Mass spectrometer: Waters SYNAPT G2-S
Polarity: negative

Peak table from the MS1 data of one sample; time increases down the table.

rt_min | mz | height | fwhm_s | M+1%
6.39 | 501.231 | 7.7e2 | 49 | -
6.39 | 321.132 | 7.4e2 | 29 | -
6.39 | 371.242 | 6.6e2 | 58 | -
6.45 | 257.139 | 1.7e3 | 17 | -
6.45 | 291.121 | 1.2e3 | 79 | -
6.45 | 469.169 | 1.2e3 | 34 | -
6.45 | 287.090 | 1.1e3 | 41 | -
6.45 | 287.185 | 9.4e2 | 49 | -
6.45 | 531.278 | 9.3e2 | 24 | -
6.45 | 401.180 | 9.0e2 | 44 | -
6.53 | 485.235 | 1.5e3 | 29 | -
6.53 | 533.292 | 1.3e3 | 34 | -
6.53 | 491.210 | 1.1e3 | 66 | -
6.53 | 281.175 | 9.6e2 | 46 | -
6.53 | 325.067 | 8.6e2 | 24 | -
6.53 | 367.176 | 7.0e2 | 25 | -
6.53 | 475.252 | 6.0e2 | 24 | -
6.59 | 181.123 | 1.7e3 | 24 | -
6.59 | 267.159 | 1.6e3 | 29 | -
6.59 | 373.184 | 1.4e3 | 25 | -
6.59 | 379.211 | 1.2e3 | 29 | -
6.59 | 473.200 | 1.2e3 | 61 | -
6.59 | 365.195 | 8.9e2 | 29 | -
6.59 | 323.147 | 8.8e2 | 62 | -
6.67 | 409.185 | 1.6e3 | 44 | -
6.67 | 281.138 | 1.6e3 | 41 | -
6.67 | 269.175 | 1.5e3 | 66 | -
6.67 | 237.111 | 1.4e3 | 20 | -
6.67 | 209.118 | 9.2e2 | 62 | -
6.67 | 579.240 | 7.0e2 | 42 | -
6.67 | 555.278 | 4.5e2 | 25 | -
6.73 | 162.023 | 1.5e3 | 37 | -
6.73 | 605.288 | 1.5e3 | 25 | -
6.73 | 461.182 | 1.3e3 | 17 | -
6.73 | 311.167 | 1.2e3 | 83 | -
6.73 | 311.185 | 7.8e2 | 57 | -
6.73 | 501.267 | 7.0e2 | 32 | -
6.73 | 337.163 | 5.8e2 | 16 | -
6.79 | 441.174 | 1.7e3 | 17 | -
6.79 | 321.170 | 1.4e3 | 17 | -
6.79 | 391.231 | 1.1e3 | 25 | -
6.79 | 297.182 | 9.4e2 | 25 | -
6.79 | 369.226 | 8.3e2 | 106 | -
6.79 | 441.247 | 4.6e2 | 66 | -
6.79 | 485.271 | 3.6e2 | 61 | -
6.87 | 483.219 | 1.2e3 | 25 | -
6.87 | 351.179 | 1.1e3 | 25 | -
6.87 | 277.107 | 8.5e2 | 41 | -
6.87 | 499.252 | 7.3e2 | 37 | -
6.87 | 325.201 | 6.9e2 | 58 | -
6.87 | 503.285 | 6.5e2 | 34 | -
6.87 | 517.296 | 6.4e2 | 22 | -
6.87 | 399.199 | 6.3e2 | 41 | -
6.93 | 232.059 | 1.8e3 | 25 | -
6.93 | 497.272 | 1.2e3 | 53 | -
6.93 | 233.118 | 8.4e2 | 20 | -
6.93 | 313.200 | 6.4e2 | 62 | -
6.93 | 195.139 | 3.6e2 | 32 | -
7.01 | 287.610 | 1.1e3 | 29 | -
7.01 | 453.210 | 9.7e2 | 32 | -
7.01 | 283.190 | 9.0e2 | 61 | -
7.01 | 323.186 | 6.5e2 | 36 | -
7.01 | 455.262 | 5.7e2 | 24 | -
7.07 | 241.144 | 1.4e3 | 24 | -
7.07 | 353.198 | 1.1e3 | 29 | -
7.07 | 341.196 | 1.1e3 | 25 | -
7.07 | 493.242 | 8.5e2 | 66 | -
7.07 | 225.067 | 6.7e2 | 33 | -
7.07 | 339.215 | 5.1e2 | 34 | -
7.15 | 237.149 | 1.6e3 | 49 | -
7.15 | 353.232 | 1.4e3 | 34 | -
7.15 | 195.912 | 9.0e2 | 41 | -
7.15 | 355.211 | 6.1e2 | 29 | -
7.15 | 295.190 | 3.6e2 | 20 | -
7.15 | 242.942 | 3.0e2 | 57 | -
7.21 | 692.079 | 1.4e3 | 17 | -
7.21 | 401.199 | 1.3e3 | 15 | -
7.21 | 447.074 | 1.2e3 | 17 | -
7.21 | 433.240 | 1.1e3 | 24 | -
7.21 | 501.103 | 7.9e2 | 15 | -
7.21 | 111.008 | 6.4e2 | 29 | -
7.27 | 511.110 | 1.8e3 | 15 | -
7.27 | 243.159 | 1.8e3 | 40 | -
7.27 | 585.114 | 1.7e3 | 24 | -
7.27 | 495.257 | 1.6e3 | 45 | -
7.27 | 445.204 | 1.2e3 | 15 | -
7.27 | 474.240 | 8.5e2 | 29 | -
7.27 | 457.241 | 7.0e2 | 45 | -
7.27 | 289.142 | 3.5e2 | 44 | -
7.35 | 447.254 | 1.5e3 | 20 | -
7.35 | 321.168 | 1.5e3 | 25 | -
7.35 | 239.164 | 1.5e3 | 28 | -
7.35 | 499.288 | 1.3e3 | 20 | -
7.35 | 367.176 | 7.9e2 | 37 | -
7.35 | 225.060 | 7.6e2 | 45 | -
7.35 | 469.241 | 6.8e2 | 20 | -
7.35 | 275.126 | 6.7e2 | 29 | -
7.35 | 351.162 | 6.2e2 | 62 | -
7.35 | 393.188 | 6.1e2 | 32 | -
7.35 | 415.232 | 5.4e2 | 33 | -
7.35 | 489.211 | 5.4e2 | 25 | -
7.35 | 319.154 | 5.2e2 | 17 | -
7.40 | 611.376 | 1.7e3 | 12 | 29
7.40 | 263.164 | 7.2e2 | 17 | -
7.40 | 467.224 | 6.0e2 | 28 | -
7.40 | 481.279 | 3.5e2 | 49 | -
7.40 | 393.224 | 2.5e2 | 20 | -
7.48 | 395.242 | 8.2e2 | 17 | -
7.48 | 479.262 | 4.3e2 | 20 | -
7.48 | 355.248 | 3.2e2 | 33 | -
7.48 | 377.194 | 2.3e2 | 25 | -
7.54 | 463.194 | 1.2e3 | 17 | -
7.54 | 269.175 | 8.5e2 | 20 | -
7.54 | 537.265 | 4.0e2 | 20 | -
7.54 | 323.180 | 3.7e2 | 20 | -
7.54 | 351.180 | 3.4e2 | 23 | -
7.54 | 240.908 | 2.4e2 | 36 | -
7.62 | 381.228 | 1.5e3 | 16 | 19
7.62 | 209.154 | 1.1e3 | 20 | -
7.62 | 469.279 | 6.5e2 | 40 | -
7.62 | 473.275 | 5.7e2 | 20 | -
7.62 | 265.180 | 3.9e2 | 48 | -
7.62 | 325.238 | 3.3e2 | 56 | -
7.62 | 513.305 | 3.0e2 | 36 | -
7.62 | 289.884 | 2.2e2 | 45 | -
7.62 | 730.037 | 1.7e2 | 25 | -
7.68 | 323.222 | 3.1e2 | 20 | -
7.74 | 213.149 | 1.8e3 | 12 | -
7.74 | 379.210 | 1.2e3 | 28 | -
7.82 | 279.195 | 6.7e2 | 20 | -
7.82 | 183.012 | 6.4e2 | 28 | -
7.82 | 333.168 | 3.1e2 | 36 | -
7.82 | 213.013 | 2.9e2 | 40 | -
7.82 | 339.163 | 2.8e2 | 21 | -
7.87 | 287.222 | 1.0e3 | 16 | -
7.87 | 295.190 | 7.9e2 | 23 | -
7.87 | 279.613 | 7.3e2 | 40 | -
7.87 | 319.190 | 4.5e2 | 33 | -
7.87 | 461.157 | 3.6e2 | 20 | -
7.87 | 361.165 | 3.5e2 | 28 | -
7.87 | 174.863 | 3.2e2 | 109 | -
7.87 | 191.019 | 2.4e2 | 53 | -
7.87 | 181.992 | 2.4e2 | 56 | -
7.95 | 441.252 | 8.6e2 | 20 | -
7.95 | 307.192 | 5.6e2 | 56 | -
7.95 | 150.915 | 4.9e2 | 60 | -
7.95 | 100.926 | 3.4e2 | 52 | -
7.95 | 341.234 | 2.6e2 | 23 | -
8.01 | 102.949 | 4.2e2 | 40 | -
8.01 | 600.226 | 1.9e2 | 23 | -
8.01 | 478.849 | 1.6e2 | 36 | -
8.09 | 177.902 | 6.7e2 | 28 | -
8.09 | 309.206 | 5.7e2 | 28 | -
8.09 | 267.196 | 3.8e2 | 45 | -
8.09 | 248.079 | 2.5e2 | 64 | -
8.09 | 293.215 | 1.9e2 | 36 | -
8.09 | 289.614 | 1.7e2 | 45 | -
8.15 | 243.197 | 1.1e3 | 12 | -
8.15 | 485.276 | 7.3e2 | 16 | -
8.15 | 299.223 | 2.0e2 | 40 | -
8.21 | 285.206 | 4.3e2 | 28 | -
8.21 | 255.196 | 4.2e2 | 48 | -
8.21 | 340.201 | 2.5e2 | 43 | -
8.29 | 343.247 | 9.3e2 | 13 | -
8.29 | 529.302 | 5.4e2 | 16 | -
8.29 | 411.235 | 3.3e2 | 43 | -
8.34 | 192.929 | 4.7e2 | 93 | -
8.34 | 333.134 | 2.0e2 | 43 | -
8.42 | 295.135 | 6.6e2 | 36 | -
8.42 | 271.227 | 6.3e2 | 64 | -
8.42 | 250.839 | 2.2e2 | 56 | -
8.42 | 166.911 | 1.4e2 | 36 | -
8.48 | 233.154 | 5.8e2 | 15 | -
8.48 | 118.932 | 4.1e2 | 56 | -
8.48 | 395.246 | 3.6e2 | 23 | -
8.56 | 574.181 | 4.5e2 | 25 | -
8.62 | 355.249 | 2.9e2 | 36 | -
8.62 | 192.910 | 1.5e2 | 31 | -
8.67 | 473.280 | 1.2e3 | 25 | -
8.67 | 283.137 | 5.1e2 | 20 | -
8.67 | 176.895 | 2.7e2 | 56 | -
8.67 | 112.052 | 1.9e2 | 33 | -
8.75 | 297.242 | 1.8e3 | 16 | -
8.75 | 371.242 | 1.8e3 | 13 | -
8.75 | 343.247 | 1.1e3 | 12 | -
8.75 | 315.252 | 7.4e2 | 20 | -
8.75 | 452.923 | 4.8e2 | 31 | -
8.75 | 321.209 | 3.9e2 | 53 | -
8.81 | 600.853 | 2.2e2 | 23 | -
8.89 | 269.212 | 8.4e2 | 28 | -
8.89 | 309.173 | 5.1e2 | 76 | -
8.89 | 396.889 | 4.1e2 | 84 | -
8.89 | 312.170 | 1.9e2 | 76 | -
8.95 | 260.915 | 3.4e2 | 73 | -
9.03 | 398.885 | 4.4e2 | 43 | -
9.03 | 146.923 | 3.1e2 | 56 | -
9.08 | 328.903 | 6.6e2 | 113 | -
9.14 | 330.899 | 2.9e2 | 73 | -
9.22 | 309.150 | 1.2e3 | 23 | -
9.22 | 396.890 | 6.6e2 | 32 | -
